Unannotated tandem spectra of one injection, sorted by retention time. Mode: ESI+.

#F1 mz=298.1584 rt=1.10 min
(84.0821 28), (103.0565 17), (120.0813 100), (121.0849 9), (129.0999 51), (136.0689 9), (155.1195 17), (167.1170 8), (173.0944 11), (200.1404 10)

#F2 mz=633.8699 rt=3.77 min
(534.2200 100), (535.2227 27), (536.2220 9), (552.2302 17), (553.2328 6)

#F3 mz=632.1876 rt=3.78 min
(534.2200 100), (535.2226 27), (536.2208 9), (552.2313 18), (553.2334 6)

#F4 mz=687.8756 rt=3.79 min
(197.1266 6), (203.1026 20), (231.0974 32), (279.1335 100), (280.1365 17), (344.1810 13), (670.3921 6)

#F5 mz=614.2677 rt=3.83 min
(148.0042 25), (337.2530 30), (395.2560 22), (462.2666 100), (463.2709 30), (480.2764 15), (484.2489 30), (502.2591 29), (520.2696 30), (536.2352 47)

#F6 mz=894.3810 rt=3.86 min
(337.2527 17), (338.2568 4), (462.2678 100), (463.2707 28), (464.2692 9), (480.2783 37), (481.2810 11), (498.2885 24), (499.2921 7), (516.2977 4)

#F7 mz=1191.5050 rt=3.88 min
(337.2526 8), (462.2674 100), (463.2706 28), (480.2780 67), (481.2807 18), (498.2887 68), (499.2908 19), (516.2990 14), (1013.5822 12), (1031.5913 12)

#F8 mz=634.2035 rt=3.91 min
(166.0854 6), (536.2350 100), (537.2383 30), (538.2345 12), (554.2464 11)

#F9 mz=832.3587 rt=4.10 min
(180.1018 100), (181.1049 12), (303.1707 66), (304.1736 15), (305.1863 6), (403.0966 10), (528.1809 7), (530.1928 15)

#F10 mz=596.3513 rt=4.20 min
(343.1652 36), (344.1725 75), (345.1794 81), (346.1842 14), (468.2495 13), (469.2565 14), (470.2647 100), (471.2675 24), (593.3336 21), (596.3537 22)

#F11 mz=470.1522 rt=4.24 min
(120.0802 5), (272.1281 11), (345.1447 100), (346.1466 21), (468.3064 4)

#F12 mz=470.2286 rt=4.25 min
(271.1226 4), (272.1270 17), (345.1443 100), (346.1486 21)

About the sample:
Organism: Mus musculus
Instrument: impact
Preparation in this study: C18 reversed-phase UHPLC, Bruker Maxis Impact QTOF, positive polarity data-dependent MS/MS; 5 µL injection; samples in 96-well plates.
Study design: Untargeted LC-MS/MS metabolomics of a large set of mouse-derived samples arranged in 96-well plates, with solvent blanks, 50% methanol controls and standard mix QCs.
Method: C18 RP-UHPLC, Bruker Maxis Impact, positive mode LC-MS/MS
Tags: GNPS, Metabolomics, mus musculus
